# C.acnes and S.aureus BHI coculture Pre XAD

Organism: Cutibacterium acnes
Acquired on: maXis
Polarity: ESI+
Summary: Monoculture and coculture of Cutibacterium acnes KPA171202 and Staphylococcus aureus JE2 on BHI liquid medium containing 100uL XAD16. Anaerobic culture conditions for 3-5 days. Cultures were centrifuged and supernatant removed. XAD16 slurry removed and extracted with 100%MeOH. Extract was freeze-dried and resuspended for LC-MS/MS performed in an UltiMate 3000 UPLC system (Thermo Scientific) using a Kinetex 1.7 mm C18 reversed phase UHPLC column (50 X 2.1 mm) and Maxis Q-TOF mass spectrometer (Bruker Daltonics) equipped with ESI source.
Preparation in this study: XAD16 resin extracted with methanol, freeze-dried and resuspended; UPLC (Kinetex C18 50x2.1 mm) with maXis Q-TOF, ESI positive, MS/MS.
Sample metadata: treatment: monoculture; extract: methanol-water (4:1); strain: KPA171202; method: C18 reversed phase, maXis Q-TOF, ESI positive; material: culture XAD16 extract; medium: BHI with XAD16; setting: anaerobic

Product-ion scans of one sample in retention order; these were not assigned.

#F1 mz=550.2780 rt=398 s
230.1136   100
337.2239   41
183.1475   35
359.1593   28
133.0855   24
155.0822   24
365.2143   22
252.1337   21
213.0875   15
231.1144   13

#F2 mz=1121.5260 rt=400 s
1121.5282   100
594.3248   11
1105.4945   10
245.1123   8
926.5146   7
1104.4954   7
365.2192   7
595.3209   6
781.4557   5
344.1827   5

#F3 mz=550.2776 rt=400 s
230.1136   100
133.0853   45
337.2220   41
365.2206   20
155.0808   17
359.1579   17
231.1165   17
177.1117   16
183.1490   16
252.1347   13

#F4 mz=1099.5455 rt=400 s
594.3254   100
365.2181   80
337.2238   34
595.3260   28
230.1145   18
366.2216   13
338.2242   10
359.1572   9
344.1783   9
506.2311   8

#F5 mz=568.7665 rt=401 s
186.1232   100
284.1234   76
201.1226   45
397.2065   38
312.1546   30
369.2107   24
133.0854   21
214.1180   20
177.1122   17
496.2797   14

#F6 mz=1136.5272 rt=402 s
1136.5260   100
923.4138   77
825.4320   58
924.4147   48
397.2053   36
610.3138   33
496.2805   29
709.3787   28
826.4328   28
1038.5319   19

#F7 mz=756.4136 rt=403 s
176.0381   100
490.1603   75
247.0756   60
201.1233   46
344.1830   43
264.1014   40
133.0856   38
375.1342   38
603.2430   27
229.1185   25

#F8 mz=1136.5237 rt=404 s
1136.5236   100
923.4104   95
610.3182   47
825.4413   47
924.4067   38
397.2102   35
709.3925   27
496.2785   25
284.1235   24
625.3220   23

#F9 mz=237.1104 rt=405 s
120.0807   100
121.0818   15
166.0889   15
191.1501   13
142.1162   7
158.0950   7
178.0873   6
144.1170   5
136.0478   5

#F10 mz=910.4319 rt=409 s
910.4332   100
797.3477   13
405.2079   4
798.3445   4
229.1536   3
383.2300   2
622.0269   2
215.1380   2
344.1801   2
244.1241   2

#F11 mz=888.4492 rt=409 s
383.2300   100
229.1546   55
359.1613   30
384.2328   25
286.1765   20
155.0817   8
230.1594   6
337.2209   6
360.1630   6
344.1849   5

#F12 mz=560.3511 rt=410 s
133.0859   100
177.1128   83
191.1283   33
129.0901   23
235.1504   16
147.1012   14
553.3184   13
229.1546   13
131.0904   13
199.0930   13

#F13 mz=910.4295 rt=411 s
910.4305   100
797.3510   11
798.3487   5
229.1525   5
244.1281   4
649.3300   3
383.2307   2
405.2068   2
799.3546   2
177.1096   2

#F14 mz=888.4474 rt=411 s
383.2284   100
229.1557   68
359.1608   21
286.1742   20
384.2305   19
344.1828   11
155.0811   10
506.2312   9
337.2259   8
230.1559   8

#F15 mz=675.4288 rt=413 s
673.3535   100
133.0853   12
177.1123   9
545.2924   6
628.3308   3
191.1286   3
656.3277   3
147.1013   2
462.2309   2
205.1414   2

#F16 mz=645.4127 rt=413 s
133.0857   100
177.1122   76
191.1267   29
147.1011   22
235.1540   19
129.0924   13
173.1142   12
180.1056   11
244.1326   11
195.1121   10

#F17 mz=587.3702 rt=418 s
133.0852   100
177.1120   67
191.1285   30
235.1547   22
173.0966   20
230.1140   18
558.0167   16
221.1356   16
199.0924   15
147.1031   14

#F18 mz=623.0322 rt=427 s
623.0305   100
540.0057   90
477.9890   33
558.0165   28
475.9937   21
393.9712   17
455.9874   16
413.9759   15
415.9725   14
331.9560   11

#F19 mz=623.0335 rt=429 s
623.0313   100
540.0054   97
477.9879   39
558.0156   32
475.9919   20
393.9701   18
455.9869   17
413.9751   13
331.9551   12
541.0081   11

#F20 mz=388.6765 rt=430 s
203.1027   100
197.1285   69
136.0750   60
225.1236   25
159.0744   23
340.1481   12
187.0724   7
233.1321   7
204.1035   7
383.1904   6

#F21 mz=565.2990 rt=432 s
230.1134   100
193.0980   61
221.0910   32
226.1179   32
133.0848   19
468.2459   19
177.1116   16
213.0877   15
339.2030   13
231.1166   13

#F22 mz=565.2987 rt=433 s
230.1123   100
193.0969   93
133.0853   43
221.0924   40
226.1190   35
468.2417   31
177.1113   23
446.2044   20
231.1156   13
103.0753   12

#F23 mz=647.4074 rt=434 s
133.0854   100
177.1131   61
191.1261   35
229.1541   33
360.1962   25
221.1378   21
147.1001   20
235.1565   18
205.1409   16
243.1197   15

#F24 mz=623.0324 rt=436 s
540.0062   100
623.0309   97
477.9881   39
558.0161   34
475.9947   23
393.9695   21
455.9879   19
413.9760   13
415.9717   13
541.0096   11

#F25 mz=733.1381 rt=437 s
133.0867   100
177.1118   81
191.1266   35
147.0994   29
129.0905   28
244.1292   17
221.1396   17
178.1197   15
101.0605   13
727.4528   13

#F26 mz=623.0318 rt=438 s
623.0317   100
540.0063   91
477.9890   33
558.0168   33
393.9702   20
475.9924   19
455.9876   19
413.9770   12
415.9728   12
331.9529   10

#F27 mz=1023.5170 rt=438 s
1023.5175   100
245.1120   11
910.4293   5
827.4304   5
229.1522   4
344.1840   3
373.1833   3
405.2160   3
649.3359   3
911.4459   3

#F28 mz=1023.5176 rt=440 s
1023.5165   100
245.1156   17
827.4268   15
229.1542   11
355.1682   9
828.4155   8
356.1587   7
383.2310   6
170.1357   6
472.2371   6

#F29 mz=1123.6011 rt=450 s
539.2837   100
344.1822   59
295.1636   59
652.3681   56
392.2158   50
583.3240   41
540.2891   34
653.3721   32
472.2412   27
511.2919   25

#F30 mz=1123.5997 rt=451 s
539.2850   100
652.3707   90
295.1656   75
344.1807   74
392.2192   46
583.3254   44
780.4230   42
472.2409   36
540.2881   33
511.2859   29

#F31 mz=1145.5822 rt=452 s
1145.5833   100
295.1702   5
453.1788   5
344.1799   4
539.2862   4
527.2264   4
583.3173   4
205.1484   3
227.1238   3
713.2913   3

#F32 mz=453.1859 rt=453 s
453.1885   100
207.1054   13
137.0747   9
193.0958   7
368.3550   7
125.1068   7
339.2753   7
138.0618   6
160.1194   6
159.1206   5

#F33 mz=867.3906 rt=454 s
453.1678   100
437.1920   98
438.1939   26
454.1700   23
455.1671   12
439.1944   5
456.1677   4
227.1024   1
440.2034   1

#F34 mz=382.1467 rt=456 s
213.0369   100
335.1480   16
214.0402   14
337.1307   4
336.2303   4
123.1150   3
120.0840   3
336.1530   3
112.0874   2
172.0760   2

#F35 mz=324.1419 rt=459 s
123.1170   100
277.1388   75
155.0317   59
115.0381   45
185.0692   34
279.1187   23
278.1460   18
95.0846   9
124.1225   8
213.0630   8

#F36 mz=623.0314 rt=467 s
623.0295   100
540.0042   98
477.9885   39
558.0164   33
393.9703   23
475.9930   21
455.9865   17
415.9732   15
331.9537   13
541.0074   12

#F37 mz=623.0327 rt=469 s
540.0065   100
623.0323   93
477.9896   38
558.0158   33
475.9942   21
393.9712   21
455.9891   16
413.9756   16
415.9723   14
541.0108   12

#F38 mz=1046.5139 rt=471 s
1046.5179   100
245.1113   21
244.1284   13
242.1480   7
301.1164   7
489.2475   6
1023.0473   6
230.1039   6
639.3536   6
344.1888   6

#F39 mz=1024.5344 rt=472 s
539.2875   100
295.1649   89
392.2179   79
652.3705   77
245.1127   68
511.2896   52
583.3179   51
355.1605   41
540.2902   37
653.3793   34

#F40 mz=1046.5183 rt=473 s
1046.5131   100
245.1195   7
170.0598   6
244.1302   5
172.1279   5
441.2588   5
215.1398   5
230.1450   5
827.4220   5
828.4208   4

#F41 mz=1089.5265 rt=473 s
376.1886   100
261.1231   75
454.1913   62
601.2626   59
714.3517   29
377.1906   23
233.1225   22
455.2005   16
715.3436   15
489.2720   13

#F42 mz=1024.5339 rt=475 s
539.2869   100
295.1637   83
652.3741   63
392.2180   61
245.1134   61
583.3245   56
511.2917   37
455.2622   23
653.3752   23
584.3297   22

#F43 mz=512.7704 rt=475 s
245.1151   100
455.2620   25
217.1324   24
295.1631   18
358.2076   18
342.1800   16
120.0818   14
170.1168   13
148.0639   12
283.1259   12

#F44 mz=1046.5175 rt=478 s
1046.5157   100
584.3312   4
245.1097   4
583.3244   2
849.4261   2
540.2948   2
825.4382   2
652.3616   2
606.2226   2
343.1761   2

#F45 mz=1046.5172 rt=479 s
1046.5162   100
245.1128   4
169.1295   4
295.1724   2
828.4295   2
584.3323   2
849.4406   2
211.1444   2
320.2518   2
508.2507   2

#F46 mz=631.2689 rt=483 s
229.0976   100
147.0741   18
184.0773   17
230.1052   14
258.1083   13
283.1421   12
257.0891   11
241.0935   11
188.0700   11
255.1563   11

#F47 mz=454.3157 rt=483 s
142.1234   100
454.3165   25
354.2265   21
280.1455   19
143.1268   17
281.1720   17
195.1381   15
355.2358   15
209.1142   14
119.0849   14

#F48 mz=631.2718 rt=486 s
229.0966   100
184.0786   32
241.0815   28
174.9711   12
258.0978   11
102.0916   10
230.0971   9
221.1534   9
240.0966   9
207.1119   7

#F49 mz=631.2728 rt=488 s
229.0968   100
184.0759   25
258.1100   24
230.1023   20
276.1201   12
241.0802   12
244.1317   10
283.1268   9
183.0908   8
255.1432   7

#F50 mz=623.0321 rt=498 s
540.0057   100
623.0306   98
477.9880   40
558.0166   37
393.9707   26
475.9924   22
455.9880   19
413.9769   13
415.9715   13
541.0098   12

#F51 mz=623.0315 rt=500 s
540.0077   100
623.0319   98
477.9905   37
558.0176   35
475.9936   23
393.9709   21
455.9903   18
415.9752   12
541.0095   12
413.9793   11

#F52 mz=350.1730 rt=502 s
136.0522   100
124.1141   27
138.0490   23
162.0665   10
125.1211   7
137.0583   6
139.0522   6
140.1402   5
123.1215   4
132.0766   4

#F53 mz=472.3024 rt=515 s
472.3073   100
454.2796   11
186.9434   7
209.0956   7
280.1008   6
239.1085   6
266.1560   6
316.2370   6
129.0711   6
177.0734   5

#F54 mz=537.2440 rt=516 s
199.0226   100
321.1323   73
368.1325   73
282.2798   28
490.2345   21
369.1284   15
322.1316   15
443.2382   14
323.1155   12
537.2399   11

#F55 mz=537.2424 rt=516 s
321.1323   100
199.0220   99
368.1316   59
282.2762   52
490.2354   52
443.2396   28
123.1180   16
322.1361   16
537.2401   14
491.2487   12

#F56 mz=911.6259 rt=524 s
911.6202   100
164.9324   8
422.2530   7
159.0904   6
299.1581   6
151.0819   6
322.1053   6
344.1820   6
308.2106   5
365.2049   5

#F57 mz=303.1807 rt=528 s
171.0156   100
221.1025   21
155.0200   15
237.0956   14
121.0149   9
173.0098   9
137.0051   8
205.0911   5
172.0129   5
155.0576   4

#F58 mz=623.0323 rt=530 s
540.0068   100
623.0315   94
558.0173   42
477.9890   41
393.9706   29
475.9944   24
455.9878   20
413.9775   17
415.9735   15
331.9532   14

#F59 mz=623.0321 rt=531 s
540.0054   100
623.0317   93
477.9890   38
558.0181   34
475.9923   26
455.9881   21
393.9715   20
415.9707   16
413.9758   14
351.9595   11

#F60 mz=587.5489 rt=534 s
587.5513   100
558.0176   29
184.0724   9
475.9887   8
247.1285   7
586.0442   7
585.2463   7
121.1036   7
197.1235   7
569.2269   6

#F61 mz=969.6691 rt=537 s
969.6652   100
759.3718   6
117.0886   5
277.9967   5
966.7231   5
358.2055   5
319.1299   5
171.1145   5
651.1420   5
501.2766   5

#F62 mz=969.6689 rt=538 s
969.6679   100
587.5472   6
966.7917   6
967.6454   6
371.1608   6
381.2736   6
291.2321   5
415.1378   5
439.1949   5
458.2480   5

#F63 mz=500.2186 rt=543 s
369.1226   100
370.1270   14
132.1021   11
181.1028   6
261.0651   6
166.0777   6
167.0813   5
243.0581   4
177.1238   4
176.1261   4

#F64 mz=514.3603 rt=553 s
256.2631   100
283.2621   94
512.4995   85
284.2666   23
257.2635   15
117.0947   10
102.0908   8
383.1428   8
274.2777   7
358.1764   7

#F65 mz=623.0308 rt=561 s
540.0052   100
623.0314   87
477.9895   39
558.0159   36
393.9703   22
475.9931   21
455.9874   19
413.9774   14
541.0065   13
415.9725   12

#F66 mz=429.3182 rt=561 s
429.3173   100
171.0124   13
249.1637   6
151.1469   5
387.1947   5
155.0197   4
147.1154   4
182.1311   4
137.0718   4
193.1252   4

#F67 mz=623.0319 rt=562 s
540.0061   100
623.0319   94
477.9889   39
558.0154   30
393.9703   24
475.9930   20
455.9875   19
413.9777   14
331.9535   14
415.9717   13

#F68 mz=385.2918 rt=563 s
385.2916   100
127.0929   5
383.1927   5
112.1149   4
342.1447   4
245.1395   4
268.0540   4
291.1700   3
374.1840   3
194.0937   3

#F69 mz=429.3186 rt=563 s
429.3158   100
171.0125   23
221.1667   13
137.0701   11
427.2410   9
182.1274   9
155.0210   8
167.1076   7
147.1163   7
287.0982   5

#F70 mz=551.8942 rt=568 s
282.2764   100
296.2934   73
233.1725   72
119.0889   50
175.1380   49
281.2951   40
176.1379   39
291.2158   38
510.2383   37
229.0486   34

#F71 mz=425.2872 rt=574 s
425.2864   100
324.3298   14
189.0166   3
234.1566   2
223.1545   2
147.0555   2
315.1237   2
186.9807   2
281.1740   2
171.0139   1

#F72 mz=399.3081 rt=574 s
399.3075   100
336.2326   15
213.0537   9
192.1036   7
291.1702   6
397.2319   5
337.2253   5
111.0559   5
397.2839   4
234.1110   4

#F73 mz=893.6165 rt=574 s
893.6163   100
891.6231   6
381.2931   6
621.3453   6
573.2020   5
354.1305   5
615.4221   5
371.0231   5
251.1330   5
361.0645   4

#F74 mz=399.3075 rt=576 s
399.3058   100
336.2260   11
291.1703   6
234.1104   5
109.0664   4
191.1739   3
283.1333   3
171.1360   3
269.1523   3
145.0998   3

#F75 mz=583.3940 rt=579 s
583.3926   100
558.0164   60
389.2503   23
175.1347   21
581.3326   10
421.2521   10
281.1452   9
487.3223   8
99.0832   8
581.3808   8

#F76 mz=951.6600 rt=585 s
951.6620   100
115.0773   4
947.7104   4
312.1859   3
371.1063   3
450.1023   3
676.2501   2
229.1670   2
234.1347   2
172.9922   2

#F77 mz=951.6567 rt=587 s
951.6641   100
239.0950   4
291.2251   3
284.1420   2
225.0452   2
502.9745   2

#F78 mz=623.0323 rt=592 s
623.0326   100
540.0070   94
477.9905   38
558.0175   32
393.9704   21
475.9946   21
455.9876   21
415.9713   14
413.9766   14
541.0098   13

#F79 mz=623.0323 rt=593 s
540.0052   100
623.0311   94
477.9893   40
558.0161   36
393.9706   24
475.9929   22
455.9873   21
415.9723   14
413.9764   14
331.9530   13

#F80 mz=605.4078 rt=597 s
362.1892   100
418.2553   59
363.1862   28
306.1243   28
474.3136   15
419.2518   15
475.3184   10
603.4747   9
324.2805   8
193.0815   6

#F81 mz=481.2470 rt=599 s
481.2481   100
425.1786   13
434.1962   10
275.0796   10
435.2092   6
141.0182   4
278.0912   4
213.1194   4
479.2668   3
318.0948   3

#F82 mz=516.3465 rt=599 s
403.2061   100
516.3460   53
459.2643   30
404.2097   17
347.1378   13
291.0747   7
371.2440   7
157.1299   7
357.2884   5
348.1529   5

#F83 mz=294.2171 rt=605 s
249.1611   100
137.0725   36
221.1629   36
294.2146   34
247.1467   23
125.0711   18
250.1649   14
134.0979   11
193.1321   10
292.2024   9

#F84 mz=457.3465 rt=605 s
457.3497   100
201.0618   3
109.1013   3
181.1179   3
199.0188   3
354.1005   3
401.2752   2
121.1028   2
291.0726   2
441.1414   2

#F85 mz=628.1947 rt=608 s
355.0704   100
299.0612   85
223.0630   77
285.0091   58
225.0421   42
359.0291   41
356.0722   36
303.0216   33
357.0653   24
300.0636   19

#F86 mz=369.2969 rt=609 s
369.2984   100
282.2833   12
285.0128   11
165.0873   7
306.1270   6
291.1688   6
366.3891   5
201.0713   5
207.1064   5

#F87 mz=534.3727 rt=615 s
403.2018   100
282.2819   66
459.2640   48
299.3051   39
157.1203   39
404.2062   32
515.3258   23
460.2634   22
347.1426   18
531.4904   18

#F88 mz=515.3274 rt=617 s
347.1398   100
403.2025   85
291.0794   44
404.2062   23
348.1436   19
459.2624   17
197.0375   14
405.2047   7
460.2680   5
215.0441   4

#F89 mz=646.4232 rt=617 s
403.2024   100
459.2655   73
347.1372   56
404.2064   32
460.2657   26
515.3300   25
516.3348   20
291.0751   16
646.4241   13
174.9719   10

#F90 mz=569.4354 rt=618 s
363.2680   100
569.4347   75
157.1007   51
307.2069   32
219.1750   31
364.2705   27
513.3704   20
308.2065   20
311.3075   19
251.1434   16

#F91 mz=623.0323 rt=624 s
540.0058   100
623.0317   93
477.9904   43
558.0162   34
393.9707   25
475.9943   24
455.9860   22
413.9759   15
415.9716   14
541.0107   12

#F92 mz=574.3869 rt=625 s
574.3869   100
157.1221   28
572.0315   14
429.2818   13
117.0930   7
447.3021   6
469.3124   6
215.1534   6
307.1853   5
295.1867   5

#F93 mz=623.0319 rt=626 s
623.0313   100
540.0066   96
477.9896   35
558.0161   29
393.9706   22
475.9940   20
413.9774   17
455.9872   16
331.9542   12
541.0108   12

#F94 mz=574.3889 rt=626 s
574.3878   100
157.1213   9
215.1617   4
572.0305   4
371.2389   3
115.0753   3
353.2276   3
473.2882   2
447.2900   2
429.2926   2

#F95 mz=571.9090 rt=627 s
157.1221   100
215.1637   25
295.1887   19
568.5687   18
115.0755   17
429.2794   15
158.1259   14
430.2841   13
273.2081   13
371.2357   13

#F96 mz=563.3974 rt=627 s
560.5214   100
310.3118   60
282.2799   56
299.3060   28
157.1239   27
561.5215   25
327.3401   21
309.3293   19
209.1164   10
115.0737   9

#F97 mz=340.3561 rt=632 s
338.2854   100
340.3572   32
134.0960   15
135.1001   10
209.0820   6
125.0976   5
240.2321   4
237.1315   4
111.0701   3
147.0386   3

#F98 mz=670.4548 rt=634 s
282.2786   100
299.3033   95
537.5385   67
281.2941   51
538.5392   49
300.3071   21
539.5317   15
447.2957   13
239.0941   13
359.0333   13

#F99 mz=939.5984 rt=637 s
939.5961   100
415.1750   11
416.1798   9
528.3128   9
472.2459   5
582.2354   5
471.2362   4
362.1481   4
527.2971   4
694.3822   3

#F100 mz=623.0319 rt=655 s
540.0068   100
623.0338   99
477.9906   41
558.0180   40
455.9886   28
393.9715   25
475.9950   25
413.9788   18
415.9716   16
331.9550   13
